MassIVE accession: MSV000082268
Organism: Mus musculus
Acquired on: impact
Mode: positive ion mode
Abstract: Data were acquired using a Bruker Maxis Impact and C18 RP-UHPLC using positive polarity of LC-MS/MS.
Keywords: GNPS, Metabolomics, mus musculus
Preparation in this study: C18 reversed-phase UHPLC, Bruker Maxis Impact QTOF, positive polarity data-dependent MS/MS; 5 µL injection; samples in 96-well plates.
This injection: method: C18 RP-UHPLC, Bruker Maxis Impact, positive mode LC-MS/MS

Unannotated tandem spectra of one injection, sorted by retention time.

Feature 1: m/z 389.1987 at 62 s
84.0429 60 / 86.0956 14 / 102.0534 26 / 129.0641 100 / 129.0983 16 /
130.0663 15 / 132.0994 36 / 147.0723 18 / 150.0886 14 / 167.0795 39 /
195.0720 24 / 197.1259 50 / 198.1114 13 / 212.1005 23 / 216.1205 21 /
230.1340 17 / 240.0970 28 / 242.1471 34 / 243.1308 51 / 309.1753 33 /
354.1640 14 / 357.2026 13

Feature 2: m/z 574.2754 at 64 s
115.0484 9 / 132.0742 47 / 184.0701 8 / 197.1259 8 / 198.0838 10 /
209.0526 21 / 215.1104 9 / 215.1370 9 / 226.0797 54 / 243.1056 100 /
244.1086 21 / 258.1047 11 / 296.0842 11 / 309.1147 8 / 310.1014 8 /
313.1111 9 / 337.1108 9 / 338.0949 12 / 355.1192 28 / 372.1469 74 /
373.1495 15 / 485.2259 10

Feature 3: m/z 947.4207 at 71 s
199.1046 3 / 217.1140 6 / 268.1251 4 / 318.1604 3 / 345.1361 6 /
351.1606 4 / 369.1717 10 / 387.1815 11 / 543.2339 8 / 603.2897 28 /
604.2927 8 / 612.2524 4 / 630.2636 7 / 695.2902 8 / 696.2908 3 /
703.3154 4 / 713.3003 23 / 714.3042 8 / 731.3105 53 / 732.3148 18 /
733.3168 4 / 947.4195 100

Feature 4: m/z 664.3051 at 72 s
105.0637 12 / 132.0997 12 / 199.0675 15 / 203.0994 66 / 216.0942 85 /
219.1306 19 / 231.0938 100 / 300.1140 18 / 303.1250 28 / 317.1410 17 /
318.1257 27 / 329.1775 20 / 335.1520 19 / 347.1875 17 / 416.2087 13 /
417.1941 19 / 428.1716 27 / 434.2185 23 / 446.1813 24 / 515.2022 12 /
533.2125 24 / 664.3054 39

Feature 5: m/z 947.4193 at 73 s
199.1056 4 / 217.1149 9 / 268.1243 3 / 318.1607 3 / 345.1346 6 /
351.1588 3 / 369.1708 11 / 387.1815 10 / 543.2333 7 / 603.2891 28 /
604.2912 9 / 612.2537 3 / 630.2650 7 / 695.2887 10 / 696.2905 3 /
703.3158 4 / 713.2991 26 / 714.3026 8 / 731.3099 54 / 732.3137 19 /
733.3171 4 / 947.4189 100

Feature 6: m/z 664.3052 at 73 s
105.0640 14 / 132.0993 14 / 199.0682 16 / 203.0992 73 / 216.0942 85 /
219.1303 18 / 231.0938 100 / 232.0968 12 / 300.1140 20 / 303.1246 26 /
317.1406 17 / 318.1251 27 / 329.1766 20 / 335.1517 17 / 347.1869 15 /
416.2083 12 / 417.1928 19 / 428.1713 24 / 434.2183 24 / 446.1814 22 /
533.2125 21 / 664.3046 35

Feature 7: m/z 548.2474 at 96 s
102.0530 41 / 130.0476 10 / 132.0988 32 / 155.0785 50 / 171.0733 19 /
173.0888 100 / 173.1250 17 / 174.0910 10 / 183.0731 51 / 189.0833 16 /
199.0675 25 / 201.0833 79 / 201.1185 10 / 202.0862 9 / 217.0783 23 /
219.1299 59 / 220.1327 9 / 284.1189 12 / 312.1138 26 / 330.1243 27 /
330.1595 14 / 399.1436 15

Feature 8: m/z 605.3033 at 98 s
143.1146 100 / 161.0878 10 / 171.0714 12 / 171.1093 90 / 189.0835 29 /
199.0672 14 / 201.1200 19 / 219.1295 35 / 270.1414 17 / 282.1054 10 /
300.1125 19 / 300.1514 35 / 301.1500 9 / 306.1598 10 / 369.1692 14 /
381.1706 10 / 387.1825 12 / 399.1801 10 / 435.1990 13 / 470.2156 15 /
569.2816 10 / 605.3088 10

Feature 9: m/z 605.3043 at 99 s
102.0530 12 / 143.1147 96 / 144.1174 9 / 161.0886 11 / 171.0732 9 /
171.1091 100 / 189.0824 30 / 199.0673 18 / 201.1198 18 / 217.0775 13 /
219.1297 36 / 270.1415 18 / 282.1021 10 / 300.1137 20 / 300.1488 32 /
306.1595 14 / 369.1718 12 / 387.1793 12 / 399.1863 10 / 435.1977 12 /
470.2145 22 / 569.2812 10

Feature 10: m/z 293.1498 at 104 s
84.0424 5 / 84.0789 28 / 91.0531 29 / 92.0564 3 / 103.0535 3 /
107.0454 5 / 109.0603 3 / 119.0471 20 / 120.0770 18 / 121.0823 2 /
128.0787 4 / 129.0994 57 / 130.1033 6 / 136.0720 100 / 137.0744 10 /
139.0819 3 / 147.0402 16 / 155.0767 4 / 166.0827 3 / 195.1121 4 /
239.1409 6 / 240.1364 4

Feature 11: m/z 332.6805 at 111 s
84.0421 6 / 84.0792 26 / 86.0950 17 / 87.0985 4 / 102.0529 6 /
120.0785 40 / 121.0796 3 / 129.0991 100 / 130.0469 26 / 130.1019 5 /
139.0832 5 / 147.0724 26 / 148.0743 4 / 149.0561 3 / 195.1085 4 /
222.1158 4 / 231.1451 4 / 240.1296 20 / 241.1306 3 / 258.1525 6 /
294.1393 9 / 304.1592 5

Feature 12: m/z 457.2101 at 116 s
70.0638 7 / 136.0726 34 / 138.0509 10 / 197.1232 8 / 199.1021 6 /
212.1238 7 / 214.0834 11 / 215.1353 21 / 216.1385 6 / 217.1137 100 /
218.1199 9 / 243.1335 5 / 262.0990 6 / 280.1133 44 / 281.1121 6 /
295.1576 6 / 297.1408 7 / 373.1691 56 / 374.1677 10 / 403.1757 8 /
421.1920 18 / 439.1997 9

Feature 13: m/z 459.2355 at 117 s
70.0636 13 / 107.0466 10 / 136.0730 29 / 148.0705 7 / 156.0616 6 /
160.0715 7 / 197.1217 10 / 210.1104 9 / 212.1268 5 / 214.0807 20 /
215.1340 34 / 216.1377 10 / 217.1133 100 / 218.1192 10 / 262.1009 7 /
280.1134 23 / 295.1587 7 / 297.1397 8 / 373.1682 44 / 374.1720 12 /
403.1769 15 / 421.1874 19

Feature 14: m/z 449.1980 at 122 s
104.0502 33 / 110.0696 10 / 116.0679 55 / 130.0835 53 / 141.0617 24 /
142.0664 5 / 157.0929 22 / 159.0761 6 / 167.0775 6 / 175.1032 61 /
176.1070 8 / 185.0879 100 / 186.0897 9 / 196.1030 5 / 199.1057 6 /
203.0978 52 / 205.0941 6 / 223.1517 9 / 244.1058 10 / 247.1056 20 /
272.1002 6 / 316.1265 12

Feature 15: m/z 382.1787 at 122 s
84.0433 28 / 84.0790 46 / 86.0947 19 / 101.0683 7 / 102.0526 16 /
104.0500 9 / 112.0741 7 / 129.0997 100 / 130.1022 9 / 133.0305 8 /
150.0553 16 / 155.0770 7 / 167.0768 10 / 181.0580 26 / 199.0675 12 /
201.1197 16 / 205.0941 11 / 213.0827 16 / 240.1308 8 / 260.1030 15 /
261.0835 9 / 371.1662 16

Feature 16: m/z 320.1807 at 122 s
70.0640 18 / 84.0785 24 / 116.0657 10 / 119.0472 11 / 129.0997 41 /
136.0722 100 / 137.0769 10 / 154.0569 9 / 155.1152 14 / 158.0885 11 /
171.0969 13 / 175.1140 30 / 181.1291 27 / 183.1097 11 / 227.0962 11 /
268.1343 9 / 280.1571 9 / 281.1942 11 / 282.1780 9 / 286.1466 12 /
299.2024 18 / 303.1715 11

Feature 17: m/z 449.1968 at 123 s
104.0506 58 / 110.0687 12 / 112.0729 8 / 116.0679 63 / 117.0715 7 /
130.0832 59 / 131.0850 8 / 141.0622 24 / 157.0933 38 / 167.0771 7 /
175.1040 97 / 185.0879 100 / 186.0922 15 / 196.1041 8 / 199.1040 7 /
203.0975 67 / 204.1012 7 / 205.0972 15 / 223.1486 12 / 244.1068 11 /
247.1053 41 / 316.1238 14

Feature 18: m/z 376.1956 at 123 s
84.0793 25 / 86.0949 22 / 120.0781 48 / 129.0992 100 / 130.1034 6 /
136.0721 14 / 165.0987 15 / 195.1087 9 / 215.1337 5 / 216.0916 13 /
217.0786 9 / 231.1455 6 / 234.1063 5 / 240.1288 36 / 241.1328 7 /
242.0775 5 / 258.1423 9 / 259.1022 5 / 276.1279 8 / 286.1453 6 /
304.1571 6 / 364.1419 6

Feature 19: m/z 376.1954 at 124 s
84.0428 6 / 84.0791 24 / 86.0948 24 / 106.0475 11 / 120.0779 59 /
129.0994 100 / 130.1019 11 / 136.0724 12 / 139.0842 6 / 165.0980 15 /
186.1230 6 / 195.1083 11 / 216.0944 16 / 217.0762 16 / 222.1179 6 /
231.1451 7 / 240.1283 36 / 241.1294 7 / 258.1508 9 / 276.1279 9 /
304.1603 8 / 364.1393 9

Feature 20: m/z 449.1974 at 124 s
104.0503 49 / 110.0679 13 / 112.0739 9 / 116.0674 59 / 130.0832 62 /
131.0848 6 / 141.0608 22 / 157.0943 23 / 159.0713 7 / 167.0770 8 /
175.1036 80 / 176.1068 10 / 185.0878 100 / 186.0905 11 / 199.1043 7 /
203.0979 47 / 204.1001 7 / 205.0949 12 / 223.1492 13 / 244.1059 10 /
247.1048 32 / 316.1268 16

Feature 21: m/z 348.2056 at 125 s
86.0962 16 / 101.0690 22 / 116.0681 10 / 126.1250 5 / 134.0768 25 /
142.1174 18 / 143.1159 10 / 144.0621 13 / 187.1404 100 / 188.1425 6 /
229.1497 8

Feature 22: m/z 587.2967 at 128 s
70.0646 8 / 84.0784 12 / 129.0985 20 / 141.0632 8 / 148.0567 11 /
171.1081 6 / 198.0833 8 / 199.1057 11 / 217.1135 100 / 218.1172 14 /
226.1129 5 / 231.0917 9 / 243.1062 6 / 243.1388 5 / 249.1029 12 /
422.7010 5 / 447.1979 8 / 456.7332 6 / 465.2480 5 / 465.7485 5 /
486.2206 7 / 587.2994 17

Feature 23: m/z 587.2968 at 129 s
84.0424 7 / 84.0791 15 / 102.0518 12 / 104.0507 7 / 116.0672 28 /
129.0975 21 / 145.0572 7 / 148.0566 9 / 198.0814 10 / 199.1033 12 /
217.1132 100 / 218.1197 11 / 226.1145 7 / 231.0917 7 / 249.1038 13 /
256.0868 8 / 268.1243 7 / 274.0933 10 / 369.1663 7 / 465.2453 7 /
486.2218 9 / 587.2958 17

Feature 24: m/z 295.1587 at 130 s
86.0943 1 / 91.0522 12 / 107.0468 1 / 118.0628 2 / 119.0460 17 /
120.0497 1 / 121.0597 1 / 136.0720 100 / 137.0752 7

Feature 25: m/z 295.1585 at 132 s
91.0521 14 / 92.0559 1 / 107.0465 1 / 118.0617 2 / 119.0460 19 /
120.0495 2 / 121.0611 1 / 136.0720 100 / 137.0750 8

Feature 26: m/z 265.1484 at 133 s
70.0634 3 / 72.0798 50 / 84.0788 5 / 86.0942 4 / 103.0524 6 /
104.0506 3 / 116.0703 4 / 120.0779 100 / 121.0805 8 / 129.0990 3 /
130.0790 2 / 131.0482 5 / 146.0575 2 / 149.0556 4 / 166.0813 17 /
226.1483 3

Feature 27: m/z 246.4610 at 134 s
70.0629 6 / 83.0583 10 / 93.0423 14 / 110.0695 100 / 111.0695 6 /
138.0608 5 / 162.0970 14 / 166.0593 7 / 207.1199 7 / 208.1213 4 /
217.1019 10 / 235.1134 6

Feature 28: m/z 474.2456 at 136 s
72.0799 15 / 102.0526 15 / 127.0839 14 / 132.0988 33 / 169.0928 45 /
185.0521 14 / 186.1192 29 / 197.0879 39 / 197.1235 35 / 199.0668 24 /
214.1135 84 / 216.0926 59 / 226.0771 25 / 243.1283 100 / 244.0873 67 /
244.1312 16 / 277.1126 17 / 298.1332 23 / 326.1282 21 / 341.1263 17 /
343.1534 27 / 375.1811 20

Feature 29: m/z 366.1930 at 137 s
84.0427 24 / 84.0793 20 / 86.0950 17 / 102.0530 17 / 129.0992 100 /
130.1024 9 / 132.0992 17 / 139.0835 7 / 195.1086 11 / 197.1241 9 /
210.1554 12 / 222.1185 13 / 238.1501 6 / 240.1287 49 / 241.1321 6 /
256.1609 8 / 292.1233 6 / 309.1487 8 / 311.2013 6 / 321.1846 19 /
339.1948 21 / 357.2055 10

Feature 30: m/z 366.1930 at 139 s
84.0428 24 / 84.0791 23 / 86.0947 17 / 102.0526 16 / 129.0991 100 /
130.1018 8 / 132.0988 14 / 139.0826 6 / 168.0978 5 / 195.1085 9 /
197.1245 6 / 198.1187 5 / 210.1558 14 / 222.1185 11 / 240.1287 44 /
241.1306 7 / 256.1588 7 / 258.1399 5 / 309.1483 5 / 321.1852 12 /
339.1949 15 / 357.2057 6

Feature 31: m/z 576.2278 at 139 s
84.0435 5 / 86.0942 4 / 102.0526 9 / 133.0570 4 / 141.0990 5 /
145.0572 7 / 156.0972 8 / 189.0821 5 / 199.0661 6 / 200.0975 6 /
201.0827 19 / 201.1192 100 / 202.1226 7 / 213.1172 5 / 217.0761 7 /
229.1134 19 / 256.0869 17 / 257.0906 5 / 274.0956 5 / 286.1329 6 /
300.1138 5 / 316.1093 10

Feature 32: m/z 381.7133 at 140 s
84.0423 12 / 84.0786 15 / 86.0946 53 / 101.0675 10 / 105.0636 26 /
128.1037 10 / 129.0988 36 / 130.0842 16 / 147.1088 24 / 155.1150 9 /
173.1246 100 / 174.1285 10 / 181.0554 11 / 199.0651 10 / 201.1194 38 /
216.0931 27 / 216.1283 16 / 234.1404 47 / 270.1392 10 / 303.1220 9 /
344.1854 14 / 345.1691 33

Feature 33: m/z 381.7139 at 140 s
84.0424 8 / 84.0789 12 / 86.0946 67 / 101.0682 9 / 105.0633 14 /
129.0995 35 / 130.0825 23 / 136.0736 10 / 147.1085 23 / 155.1136 10 /
171.0736 12 / 173.1240 100 / 174.1290 12 / 181.0581 11 / 198.0827 11 /
199.0672 13 / 201.1199 23 / 216.0923 34 / 216.1292 16 / 234.1405 47 /
344.1824 10 / 345.1696 20

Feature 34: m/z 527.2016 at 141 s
102.0526 11 / 155.1138 12 / 173.1247 11 / 183.1090 18 / 199.0669 5 /
201.1187 100 / 202.1210 12 / 229.1134 33 / 266.1435 39 / 267.1481 6 /
284.1537 7 / 298.1325 11 / 299.0932 8 / 312.1490 75 / 313.1514 12 /
330.1586 28 / 331.1630 7 / 396.1097 7 / 428.1349 8 / 429.2261 19 /
430.2292 5 / 527.1991 5

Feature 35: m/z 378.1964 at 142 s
70.0644 21 / 84.0430 8 / 84.0793 7 / 86.0945 12 / 102.0515 9 /
129.0987 25 / 136.0724 100 / 137.0747 10 / 140.0673 14 / 167.0759 6 /
168.0624 8 / 175.1151 6 / 203.0977 22 / 213.0800 5 / 231.0915 12 /
233.1230 47 / 234.1262 6 / 240.1302 8 / 261.1164 7 / 272.1325 6 /
281.1435 13 / 289.1547 8

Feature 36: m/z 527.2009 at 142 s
102.0527 12 / 155.1148 11 / 173.1237 10 / 183.1082 18 / 199.0665 6 /
201.1191 100 / 202.1222 11 / 229.1130 29 / 266.1444 33 / 267.1478 7 /
284.1556 5 / 297.0437 5 / 298.1341 10 / 299.0954 9 / 312.1493 69 /
313.1517 14 / 328.1789 5 / 330.1596 23 / 331.1614 5 / 396.1087 6 /
429.2263 15 / 430.2286 6

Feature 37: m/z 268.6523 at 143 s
69.0686 2 / 84.0427 6 / 84.0792 49 / 85.0838 4 / 86.0957 20 /
101.1050 2 / 102.0528 3 / 103.0530 5 / 104.0544 1 / 111.0890 2 /
120.0776 29 / 121.0791 2 / 129.0631 2 / 129.0993 100 / 130.1003 5 /
131.0456 1 / 139.0838 4 / 151.0839 2 / 195.1098 2 / 222.1200 2 /
240.1290 3 / 258.1400 2

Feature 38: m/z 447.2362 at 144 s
72.0803 18 / 86.0948 10 / 102.0529 25 / 126.0521 7 / 132.0990 52 /
156.0988 5 / 171.0727 12 / 173.1251 29 / 183.1089 9 / 189.0826 15 /
199.0680 13 / 201.1189 100 / 202.1223 15 / 217.0773 13 / 219.1294 62 /
220.1323 8 / 229.1136 55 / 230.1166 8 / 266.1437 7 / 312.1499 14 /
316.1433 6 / 330.1602 9

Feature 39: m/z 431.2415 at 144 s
84.0429 3 / 86.0949 55 / 87.0984 5 / 102.0527 17 / 118.0834 34 /
143.1143 10 / 155.0777 23 / 170.1133 3 / 171.1091 3 / 173.0881 32 /
174.0927 3 / 183.0722 13 / 189.1194 40 / 190.1220 4 / 201.0828 17 /
215.1343 100 / 216.1372 15 / 243.1290 78 / 244.1317 11 / 300.1499 8 /
314.1648 9 / 318.1600 6

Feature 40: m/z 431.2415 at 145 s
72.0797 4 / 84.0424 5 / 86.0949 70 / 87.0984 5 / 102.0526 21 /
118.0832 39 / 143.1142 13 / 155.0778 26 / 170.1136 4 / 173.0881 40 /
174.0907 4 / 183.0720 14 / 189.1190 38 / 190.1207 5 / 201.0824 17 /
215.1342 100 / 216.1376 14 / 243.1281 68 / 244.1315 11 / 300.1487 6 /
314.1642 7 / 318.1600 4

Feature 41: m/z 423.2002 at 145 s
70.0639 11 / 84.0431 31 / 84.0791 19 / 86.0947 8 / 102.0527 11 /
110.0690 100 / 111.0736 10 / 129.0989 43 / 143.1156 9 / 150.0550 10 /
166.0570 10 / 181.0992 12 / 199.1025 10 / 209.0956 30 / 240.1284 24 /
247.1053 25 / 290.1540 9 / 308.1637 13 / 351.1605 11 / 391.2002 34 /
419.1954 40 / 420.1982 12

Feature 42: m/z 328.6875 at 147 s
70.0646 16 / 84.0791 6 / 86.0944 14 / 98.0582 9 / 104.0507 19 /
126.0516 4 / 127.0814 6 / 129.0991 19 / 130.0658 16 / 130.0831 16 /
147.1088 34 / 148.1156 3 / 157.1311 7 / 173.1240 3 / 175.0852 23 /
195.1075 5 / 203.0799 6 / 226.1507 15 / 240.1666 13 / 244.1605 100 /
245.1611 14 / 323.1995 3

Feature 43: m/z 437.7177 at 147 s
86.0949 13 / 104.0506 14 / 125.0671 20 / 129.0979 25 / 130.0840 16 /
147.1090 28 / 153.0622 45 / 157.0941 17 / 157.1298 23 / 159.0561 28 /
170.0888 49 / 185.1242 15 / 216.1284 16 / 218.0908 39 / 229.0594 12 /
234.1399 67 / 246.0842 16 / 283.0694 25 / 313.1803 11 / 331.1910 100 /
332.1935 26 / 428.2069 12

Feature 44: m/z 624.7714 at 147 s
198.0828 2 / 199.1038 1 / 201.0818 3 / 203.0957 1 / 231.0922 2 /
317.1398 1 / 331.9456 1 / 345.1340 1 / 351.9525 1 / 369.1685 1 /
393.9623 2 / 413.9704 2 / 415.9611 1 / 455.9771 2 / 475.9848 2 /
477.9799 4 / 518.2350 1 / 539.9948 12 / 540.9975 2 / 558.0059 3 /
622.0159 100 / 623.0194 16

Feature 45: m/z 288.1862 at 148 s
69.0685 7 / 70.0638 4 / 72.0790 13 / 86.0946 100 / 118.0836 20 /
129.0997 54 / 143.1142 9 / 157.0952 5 / 175.1044 30

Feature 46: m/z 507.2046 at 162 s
86.0951 8 / 102.0529 7 / 104.0511 52 / 132.0993 28 / 140.0676 7 /
170.0604 18 / 181.0572 7 / 187.1042 7 / 188.0708 67 / 189.0739 8 /
199.0680 12 / 201.1201 33 / 212.0883 10 / 217.0784 10 / 227.0627 14 /
229.1141 7 / 233.0916 100 / 234.0941 13 / 245.0727 17 / 247.1248 39 /
261.0863 37 / 376.1121 24

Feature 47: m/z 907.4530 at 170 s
110.0702 6 / 155.0909 5 / 217.1125 3 / 226.1151 5 / 249.0949 2 /
266.1203 17 / 267.1255 2 / 305.1328 2 / 323.1418 9 / 355.1565 3 /
408.2317 11 / 409.2328 3 / 436.2254 42 / 437.2283 8 / 455.2079 2 /
472.2336 18 / 473.2395 3 / 770.3861 2 / 790.3781 3 / 798.4308 2 /
890.4159 2 / 907.4531 100

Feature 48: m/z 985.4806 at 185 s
296.1234 5 / 324.1541 17 / 409.2429 4 / 437.2380 15 / 522.2177 10 /
540.2283 7 / 551.2805 8 / 635.3022 8 / 652.3278 4 / 653.3124 23 /
654.3163 8 / 672.3544 6 / 751.3955 4 / 752.3832 6 / 767.3542 7 /
769.4068 100 / 770.4097 40 / 771.4132 10 / 868.4026 7 / 967.4711 5 /
968.4645 5 / 985.4815 94

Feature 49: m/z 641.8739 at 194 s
70.0652 2 / 86.0958 2 / 129.1027 4 / 130.0497 4 / 147.0761 22 /
169.1340 2 / 173.1283 14 / 174.1312 2 / 198.1246 2 / 201.1241 8 /
216.0988 5 / 216.1327 3 / 226.1194 2 / 227.1020 7 / 244.1295 100 /
245.1323 13 / 288.1550 2 / 303.1289 2 / 398.2055 2 / 416.2145 2 /
503.2473 3 / 631.3444 3

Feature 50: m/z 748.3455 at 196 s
102.0557 17 / 129.1023 14 / 159.0921 20 / 183.1498 100 / 184.1527 13 /
188.0712 52 / 205.0978 35 / 211.1449 49 / 256.0942 25 / 318.1830 25 /
415.2370 94 / 416.2386 26 / 532.2252 28 / 532.7242 20 / 541.2310 26 /
541.7330 15 / 589.7576 15 / 632.3004 25 / 632.8021 21 / 646.3002 19 /
646.7997 15 / 748.3463 13

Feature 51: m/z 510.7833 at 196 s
72.0821 7 / 84.0456 8 / 86.0978 8 / 102.0557 9 / 110.0722 35 /
115.0875 11 / 132.1028 7 / 155.0938 22 / 186.0891 7 / 201.1245 7 /
226.1204 22 / 249.1001 12 / 266.1273 47 / 267.1325 8 / 299.1742 9 /
305.1387 14 / 323.1487 41 / 355.1649 14 / 408.2393 34 / 409.2411 8 /
436.2349 100 / 437.2382 26

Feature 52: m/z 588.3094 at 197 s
70.0665 10 / 120.0818 8 / 166.0874 31 / 167.0902 4 / 169.1350 88 /
170.1384 10 / 181.0985 17 / 197.1303 70 / 198.1330 10 / 199.1099 4 /
209.0936 23 / 210.0972 3 / 227.1049 3 / 229.1205 3 / 263.1416 100 /
264.1451 18 / 298.1790 4 / 326.1745 57 / 327.1780 11 / 374.1750 12 /
392.1859 10 / 588.3088 20

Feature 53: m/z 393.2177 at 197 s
84.0824 6 / 120.0817 100 / 121.0855 10 / 129.1030 33 / 130.0672 23 /
132.1032 4 / 136.0761 5 / 172.0780 11 / 175.0878 31 / 182.0617 5 /
189.1051 8 / 200.0720 13 / 201.1258 6 / 217.0962 15 / 217.1338 10 /
226.1535 12 / 227.1571 5 / 234.1256 28 / 245.1324 6 / 271.1481 9 /
279.1693 5 / 310.1750 7

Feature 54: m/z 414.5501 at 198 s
70.0667 17 / 84.0459 30 / 84.0820 16 / 86.0978 37 / 88.0407 18 /
102.0562 20 / 110.0726 99 / 129.1038 77 / 136.0409 28 / 139.0518 24 /
157.0627 18 / 176.1209 24 / 181.0629 41 / 197.1307 18 / 199.0742 16 /
215.1419 16 / 217.0846 44 / 226.1217 24 / 235.1195 22 / 244.1320 17 /
263.1425 100 / 264.1455 18

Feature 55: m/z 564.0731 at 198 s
70.0665 17 / 86.0977 71 / 104.0540 27 / 129.1035 33 / 130.0700 19 /
132.1033 31 / 157.1351 14 / 171.1151 25 / 175.0919 76 / 181.0993 23 /
187.1463 27 / 199.1106 24 / 203.0872 100 / 215.1418 19 / 216.1007 12 /
226.1580 21 / 233.1524 31 / 284.1634 12 / 316.1729 16 / 329.1866 22 /
330.1718 13 / 451.3087 13

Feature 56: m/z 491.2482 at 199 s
84.0457 22 / 86.0979 26 / 102.0565 33 / 110.0723 55 / 129.1032 43 /
136.0772 19 / 140.0715 36 / 181.0629 30 / 185.0945 19 / 199.0748 29 /
203.1050 70 / 217.0842 57 / 227.0689 24 / 233.1313 29 / 235.1223 18 /
244.1329 19 / 245.0796 62 / 263.1425 100 / 264.1449 19 / 378.2079 19 /
382.1916 17 / 400.2029 16

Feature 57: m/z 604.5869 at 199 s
86.0979 100 / 104.0534 24 / 129.1032 36 / 132.1030 51 / 171.1150 34 /
175.0916 62 / 181.0991 33 / 187.1454 34 / 188.1045 20 / 197.1307 21 /
199.1100 37 / 203.0876 83 / 215.1422 30 / 216.1003 21 / 226.1569 21 /
233.1525 65 / 248.0980 27 / 301.1254 27 / 311.1104 30 / 323.2113 21 /
329.1225 47 / 329.1866 34

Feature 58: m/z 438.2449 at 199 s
70.0658 2 / 119.0504 8 / 120.0823 2 / 129.1031 4 / 147.0456 100 /
148.0487 11 / 169.1360 2 / 197.1303 2 / 203.1223 4 / 204.1042 62 /
205.1080 11 / 218.1212 3 / 221.1328 6 / 229.1572 4 / 263.1425 3 /
274.1951 3 / 275.1789 16 / 276.1795 3 / 292.2054 32 / 293.2090 7 /
326.2124 2 / 438.2466 6

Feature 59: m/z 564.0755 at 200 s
70.0672 19 / 86.0983 78 / 104.0545 29 / 129.1039 34 / 130.0701 25 /
132.1038 32 / 157.1361 14 / 171.1154 26 / 175.0928 85 / 181.1002 24 /
187.1472 25 / 199.1110 28 / 203.0884 100 / 215.1431 18 / 216.1016 12 /
226.1594 22 / 233.1536 33 / 316.1751 17 / 323.2141 15 / 329.1883 23 /
451.3127 12 / 519.3005 14

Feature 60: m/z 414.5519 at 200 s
70.0661 31 / 84.0459 38 / 84.0824 24 / 86.0976 39 / 88.0408 19 /
102.0568 24 / 110.0725 100 / 120.0825 30 / 129.1042 99 / 136.0425 24 /
166.0634 19 / 176.1208 25 / 181.0639 36 / 197.1311 19 / 199.0744 22 /
217.0859 44 / 226.1233 27 / 235.1227 23 / 244.1341 18 / 263.1437 87 /
264.1493 20 / 339.2085 18

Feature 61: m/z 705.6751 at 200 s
84.0462 17 / 101.0726 23 / 102.0565 17 / 110.0729 18 / 129.0678 19 /
146.0940 11 / 167.0840 12 / 195.0791 18 / 213.0910 23 / 231.1018 39 /
240.1021 37 / 241.0864 29 / 245.0806 13 / 257.1284 16 / 258.1136 11 /
259.0971 13 / 263.1434 100 / 264.1467 17 / 351.1366 16 / 369.1477 30 /
382.1945 12 / 400.2054 20

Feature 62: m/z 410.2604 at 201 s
70.0668 13 / 84.0828 17 / 86.0981 16 / 110.0737 15 / 118.0857 8 /
120.0829 12 / 129.1044 61 / 130.1065 8 / 136.0777 100 / 137.0795 10 /
212.1450 9 / 226.1256 8 / 230.1548 28 / 233.1325 24 / 254.1540 12 /
256.1694 17 / 270.1840 16 / 281.1558 9 / 311.2121 13 / 329.2250 29 /
341.2565 8 / 369.2520 11

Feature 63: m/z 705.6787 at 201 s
84.0466 21 / 101.0732 22 / 102.0571 16 / 110.0735 20 / 129.0681 22 /
129.1049 12 / 146.0957 12 / 167.0855 14 / 195.0807 20 / 213.0910 21 /
231.1027 41 / 240.1035 39 / 241.0879 29 / 245.0822 15 / 257.1305 16 /
259.0981 13 / 263.1448 100 / 264.1482 16 / 351.1382 16 / 369.1500 27 /
382.1969 12 / 400.2069 19
